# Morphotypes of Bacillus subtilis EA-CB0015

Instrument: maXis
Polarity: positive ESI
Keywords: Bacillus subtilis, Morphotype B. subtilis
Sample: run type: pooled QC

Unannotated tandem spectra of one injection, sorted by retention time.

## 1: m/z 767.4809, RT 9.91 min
109.1029 5.0, 198.9750 100.0, 199.9794 4.2, 216.9886 11.1, 239.2371 4.2
301.2061 4.1, 313.2715 10.6, 511.2388 5.3, 537.4909 6.2, 551.5029 33.9
552.5065 13.1, 553.5331 5.4, 767.4808 46.0

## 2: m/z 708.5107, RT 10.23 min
383.1410 6.1, 439.2006 21.0, 440.1985 6.1, 495.2632 100.0, 496.2657 37.1
497.2709 6.0, 537.4875 8.5, 538.4880 6.1, 551.3267 98.0, 552.3291 36.5
553.3320 8.0, 607.3881 81.1, 608.3922 35.0, 609.3875 8.0, 663.4520 38.8
664.4621 15.7, 665.4599 5.8

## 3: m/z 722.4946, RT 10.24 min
439.2036 6.7, 495.2654 38.2, 496.2697 11.6, 551.3282 36.8, 551.5029 9.4
552.3317 11.5, 552.5044 5.1, 607.3912 19.7, 608.3943 9.3, 663.4536 10.5
664.4578 5.9, 685.4360 100.0, 686.4335 4.7

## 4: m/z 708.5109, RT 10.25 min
439.2020 23.3, 440.2017 5.7, 495.2630 100.0, 496.2663 34.0, 497.2676 5.8
537.4886 7.2, 551.3262 92.1, 552.3298 32.7, 553.3307 6.3, 607.3902 77.0
608.3932 30.4, 609.3949 7.4, 663.4528 44.4, 664.4568 16.0

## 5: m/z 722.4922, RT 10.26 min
439.2010 6.1, 495.2648 44.9, 496.2675 11.8, 551.3258 35.1, 551.5005 10.9
552.3333 12.8, 607.3956 20.8, 608.3909 11.0, 663.4543 10.6, 664.4614 5.3
685.4349 100.0, 686.4316 4.2

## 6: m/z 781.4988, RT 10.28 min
176.9937 8.5, 198.9476 5.5, 198.9739 100.0, 199.9818 9.4, 216.9832 5.2
299.2502 4.9, 329.2532 4.3, 439.2006 4.6, 475.2398 6.0, 495.2640 4.4
497.2268 11.2, 551.5015 10.7, 565.5125 22.8, 566.5123 12.1, 593.5596 8.7
663.4652 4.7, 781.4971 77.5

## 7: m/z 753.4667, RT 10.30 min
198.9738 100.0, 216.9861 9.4, 301.2065 4.4, 475.2340 5.6, 537.4868 18.0
538.4901 6.6, 565.5110 9.0, 753.4620 43.3

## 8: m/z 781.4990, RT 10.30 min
124.0904 4.5, 198.9762 100.0, 216.9881 16.8, 234.9976 7.0, 253.1044 4.4
288.2305 4.2, 299.2246 4.6, 341.3117 5.6, 475.2367 7.5, 539.2688 4.5
565.5175 22.3, 566.5187 9.6, 593.5472 5.1, 781.4954 65.9

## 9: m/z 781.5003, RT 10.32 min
124.0871 5.1, 198.9748 100.0, 199.9438 4.8, 214.9480 5.5, 216.9850 28.1
301.1948 4.4, 329.2407 5.1, 475.2466 5.7, 489.2640 6.0, 565.5201 13.2
566.5181 4.7, 763.5093 6.1, 781.4982 81.2

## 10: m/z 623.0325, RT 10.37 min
197.0758 12.1, 247.9985 10.3, 267.9421 11.4, 287.9459 21.1, 331.9505 13.0
336.1210 14.2, 349.9588 15.3, 351.9729 9.6, 393.9684 40.3, 413.9749 35.1
415.9654 12.2, 455.9833 10.8, 457.9890 20.1, 475.9904 61.5, 477.9883 32.9
540.0027 91.9, 558.0170 28.7, 623.0292 100.0

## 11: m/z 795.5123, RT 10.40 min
137.1142 6.8, 179.0629 6.8, 198.9747 100.0, 199.9731 6.8, 216.9819 10.5
235.1296 14.1, 293.9330 6.1, 313.1294 7.9, 489.2515 6.6, 511.2390 6.7
559.5004 7.8, 565.5004 6.8, 579.5232 9.7, 631.5226 6.5, 664.4731 6.3
732.5421 6.5, 739.4662 7.8, 795.5061 27.0

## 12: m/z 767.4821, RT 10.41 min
198.9734 100.0, 199.9772 4.5, 216.9861 12.5, 489.2603 6.3, 511.2367 5.1
551.5026 13.1, 767.4813 53.9
